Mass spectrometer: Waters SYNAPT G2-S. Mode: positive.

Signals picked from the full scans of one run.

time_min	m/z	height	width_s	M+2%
10.72	1194.023	6.4e2	2	-
10.73	554.032	5.5e2	3	-
10.73	1194.035	4.7e2	2	-
10.73	500.029	4.0e2	3	-
10.73	716.034	3.7e2	2	-
10.73	1192.030	5.4e2	4	-
10.74	606.026	4.2e2	2	-
10.79	505.023	4.4e2	5	-
10.79	606.027	6.0e2	2	-
10.80	715.029	7.2e2	4	-
10.80	710.033	3.5e2	2	-
10.82	609.030	4.1e2	3	-
10.82	393.031	7.0e2	5	-
10.82	556.029	3.7e2	3	-
10.83	1192.025	4.4e2	2	-
10.83	556.025	3.8e2	2	-
10.84	550.035	5.9e2	6	-
10.84	1194.026	4.8e2	3	-
10.84	716.026	5.2e2	4	-
10.84	553.031	4.4e2	2	-
10.85	603.035	6.3e2	10	-
10.85	715.036	3.7e2	2	-
10.86	554.029	6.7e2	1	-
10.86	1196.022	5.0e2	12	-
10.86	471.536	4.6e2	1	-
10.86	500.034	4.1e2	3	-
10.86	395.031	3.9e2	1	-
10.87	712.034	5.8e2	2	-
10.87	608.027	3.9e2	3	-
10.88	498.031	3.7e2	2	-
10.88	606.029	5.9e2	1	-
10.89	711.025	6.3e2	3	-
10.90	447.029	4.9e2	1	-
10.91	391.032	6.2e2	2	-
10.91	717.021	6.2e2	2	-
10.92	1192.042	3.6e2	2	-
10.93	606.034	3.8e2	2	-
10.93	1194.027	5.3e2	4	-
10.94	505.023	3.7e2	2	-
10.94	500.029	3.9e2	1	-
10.95	603.035	5.9e2	5	-
10.95	495.042	3.9e2	4	-
10.96	395.028	4.2e2	5	-
10.97	606.033	3.8e2	1	-
10.98	550.029	3.7e2	2	-
11.01	1192.033	5.2e2	6	-
11.02	340.030	7.5e2	14	-
11.02	336.036	4.8e2	1	-
11.02	716.023	5.4e2	3	-
11.02	447.028	5.0e2	2	-
11.02	609.030	5.1e2	1	-
11.03	715.016	4.7e2	1	-
11.04	500.032	4.3e2	1	-
11.04	709.040	4.0e2	1	-
11.05	717.022	6.6e2	7	-
11.05	445.031	3.9e2	3	-
11.05	472.532	3.7e2	4	-
11.05	1198.028	4.3e2	2	-
11.06	1196.033	3.9e2	5	-
11.08	662.022	4.3e2	2	-
11.08	1192.036	3.7e2	2	-
11.09	393.031	6.8e2	3	-
11.09	658.025	4.4e2	4	-
11.10	550.033	6.3e2	3	-
11.11	1198.024	3.9e2	4	-
11.11	604.034	3.8e2	2	-
11.13	714.034	5.7e2	2	-
11.13	550.037	3.6e2	2	-
11.13	710.036	4.1e2	2	-
11.14	662.026	5.6e2	2	-
11.14	608.027	4.2e2	3	-
11.14	389.037	3.8e2	1	-
11.15	1194.028	4.7e2	7	-
11.15	716.030	4.0e2	4	-
11.15	717.025	4.0e2	3	-
11.15	445.036	4.4e2	2	-
11.16	709.036	3.5e2	5	-
11.17	336.036	3.7e2	2	-
11.18	716.023	7.2e2	3	-
11.18	395.030	3.5e2	1	-
11.18	471.532	3.8e2	2	-
11.19	1192.028	6.5e2	1	-
11.19	656.035	4.1e2	4	-
11.19	603.036	7.0e2	5	-
11.19	495.035	6.6e2	3	-
11.23	450.025	5.7e2	7	-
11.24	1198.024	4.1e2	2	-
11.24	554.028	7.4e2	11	-
11.26	1196.020	5.0e2	1	-
11.26	658.032	6.0e2	4	-
11.27	1194.028	5.3e2	2	-
11.27	660.024	5.1e2	3	-
11.28	445.031	4.4e2	7	-
11.28	603.033	5.5e2	2	-
11.28	662.031	4.7e2	2	-
11.28	533.313	3.8e2	2	-
11.29	550.036	4.1e2	12	-
11.29	556.023	3.9e2	1	-
11.29	710.035	3.8e2	2	-
11.30	472.530	4.0e2	4	-
